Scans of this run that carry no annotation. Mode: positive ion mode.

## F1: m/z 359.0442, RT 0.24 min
269.0486 100
359.0433 62
199.9911 37
301.0381 34
132.0033 28
204.0247 27
255.0323 18
257.0484 18
146.0191 15
270.0526 9
315.0554 7
160.0350 7
243.0336 7
126.9749 6
287.0603 6
189.0614 6
175.0441 6
226.0074 5
134.0191 5
138.0528 5
271.0610 4
178.0102 4

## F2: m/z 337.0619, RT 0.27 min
337.0623 100
204.0243 77
279.0566 77
132.0031 60
146.0191 40
203.0773 32
175.0454 27
178.0088 24
233.0517 23
138.0524 17
261.0450 14
221.0515 12
160.0347 10
217.0561 10
189.0616 9
280.0597 8
247.0632 7
221.0853 6
235.0655 6
182.0422 5
164.0293 5
205.0277 4

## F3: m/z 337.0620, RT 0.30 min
337.0616 100
204.0242 58
279.0563 57
132.0033 45
146.0195 39
203.0764 37
175.0450 27
178.0086 25
138.0528 16
233.0505 13
169.0365 12
160.0347 10
221.0505 10
261.0462 10
231.0548 8
247.0611 8
280.0601 8
217.0550 6
203.0412 6
182.0436 6
235.0702 6
221.0892 6

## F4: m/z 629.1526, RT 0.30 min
337.0621 100
338.0652 12
315.0799 10
204.0246 3
339.0678 2
279.0570 2

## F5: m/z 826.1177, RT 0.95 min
622.0276 100
188.0705 25
623.0292 17
205.0977 12
249.0623 8
189.0746 5
206.1036 2
624.0338 2

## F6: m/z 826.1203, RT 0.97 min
622.0291 100
188.0709 35
205.0978 17
623.0312 14
189.0722 4
624.0408 4
206.1000 3
146.0610 3
539.9993 2

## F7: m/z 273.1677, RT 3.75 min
273.1678 100
271.1520 15
215.1296 6
196.1330 3

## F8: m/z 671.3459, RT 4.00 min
671.3465 100
613.3359 8
623.0478 5

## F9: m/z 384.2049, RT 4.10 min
384.2054 100
381.7142 10

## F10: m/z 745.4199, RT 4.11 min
745.4169 100
358.7956 6
418.7531 5
743.3412 4
129.0540 4

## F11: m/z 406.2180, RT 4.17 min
406.2151 100
246.1839 44
89.0594 15
264.1957 11
277.1078 10

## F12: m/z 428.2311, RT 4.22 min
428.2299 100
177.1110 8
425.2189 8
151.0380 7

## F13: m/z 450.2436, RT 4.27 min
450.2429 100
447.2383 12
89.0594 6
221.1537 4
288.1965 3
447.7377 3
144.0760 3
133.0870 2
304.1876 2
344.1720 2
350.1720 2
240.1114 2
255.2203 2
203.1447 2
177.1172 2
262.1299 2

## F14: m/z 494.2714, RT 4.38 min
494.2697 100
492.2968 22
491.1580 16
492.1710 9
332.2158 8
333.0568 6
190.1230 6
300.1983 5
385.0425 5
407.0294 4

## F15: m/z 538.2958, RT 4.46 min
538.2958 100
89.0603 5
535.7901 3
133.0867 2
144.0761 2
535.2922 2
536.2887 2
166.0892 2

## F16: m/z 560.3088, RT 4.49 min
560.3093 100
387.2144 5
177.1117 4
199.0211 3
329.2130 3
557.7949 3
557.3038 2
133.0858 2
89.0602 2
535.3010 2
347.2237 1
388.2148 1
80.9493 1
299.2039 1
221.1359 1
558.3054 1

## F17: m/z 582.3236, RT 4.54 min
582.3221 100
522.2768 17
523.2690 13
133.0843 10
346.2357 7
80.9505 6
313.2278 6
177.1143 5
507.2650 5

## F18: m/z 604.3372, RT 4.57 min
604.3350 100
601.3259 5
133.0863 4
177.1145 3
144.0761 3
602.3138 2

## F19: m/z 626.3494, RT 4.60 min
623.0323 100
626.3475 40
624.0335 24
541.0085 11
622.0330 4
559.0223 4
478.9871 3
477.9944 3
477.0051 3
429.1879 2
332.9541 2
133.0862 2
331.9462 2

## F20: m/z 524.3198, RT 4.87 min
524.3187 100
360.2559 55
361.2565 18
328.2231 8
521.3309 7
378.2692 6
492.2896 5
119.0873 4
111.0467 4

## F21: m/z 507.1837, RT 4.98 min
443.1411 100
425.1320 55
136.9222 41
343.1361 38
154.9327 26
444.1456 26
407.1177 24
158.9032 24
113.9633 19
177.9478 18
176.9117 16
213.9689 15
445.1366 14
172.9422 14
195.9584 14
461.1493 13
345.1761 13
363.1842 11
361.1473 11
327.1649 11
190.9552 10
253.1946 9

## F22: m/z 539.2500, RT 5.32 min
539.2527 100
520.2357 49
521.2355 31
187.0773 26
149.0587 21
299.2025 21
219.0646 19
163.0737 18

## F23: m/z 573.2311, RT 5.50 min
397.2006 100
379.1880 42
573.2273 26
398.2071 17
399.2086 12
380.1934 11
401.2278 5

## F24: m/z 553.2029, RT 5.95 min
377.1709 100
553.2010 54
378.1743 31
331.1639 18
221.0028 13
507.2012 9
332.1702 6
487.1945 6
349.1727 5
379.1787 4
371.1818 4
383.1821 4
387.1549 3
343.2227 3
535.1877 3
508.2072 3
489.1826 3
463.1588 2
413.1914 2
395.1817 2

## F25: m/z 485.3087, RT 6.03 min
485.3099 100
483.2892 21
483.2519 5
183.0638 5
217.0708 5

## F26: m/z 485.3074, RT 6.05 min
485.3087 100
483.2834 10

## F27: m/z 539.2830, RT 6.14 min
343.2265 100
147.0805 32
133.0647 18
344.2306 17
151.0388 15
327.2297 13
213.1294 13
345.2394 11
161.0949 11
133.0307 9
145.0654 8
175.0749 7
301.2163 7
539.2867 7
161.0598 7
325.2148 7
261.1503 6
374.2369 6
121.1040 6
485.3039 5
160.0820 5
147.0445 5

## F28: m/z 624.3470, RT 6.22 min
622.0287 100
540.0062 12
477.9890 5
558.0166 3
393.9701 2
475.9949 2

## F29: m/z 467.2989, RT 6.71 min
467.2956 100
465.2745 10

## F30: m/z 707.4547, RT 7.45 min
707.4581 100
705.4097 2

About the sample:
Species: Homo sapiens
MS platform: maXis
Preparation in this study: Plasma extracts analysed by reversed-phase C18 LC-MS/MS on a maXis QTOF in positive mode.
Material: blood plasma
Method: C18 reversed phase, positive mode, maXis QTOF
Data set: ONR - Human-Plasma - QTOF
Keywords: human, plasma
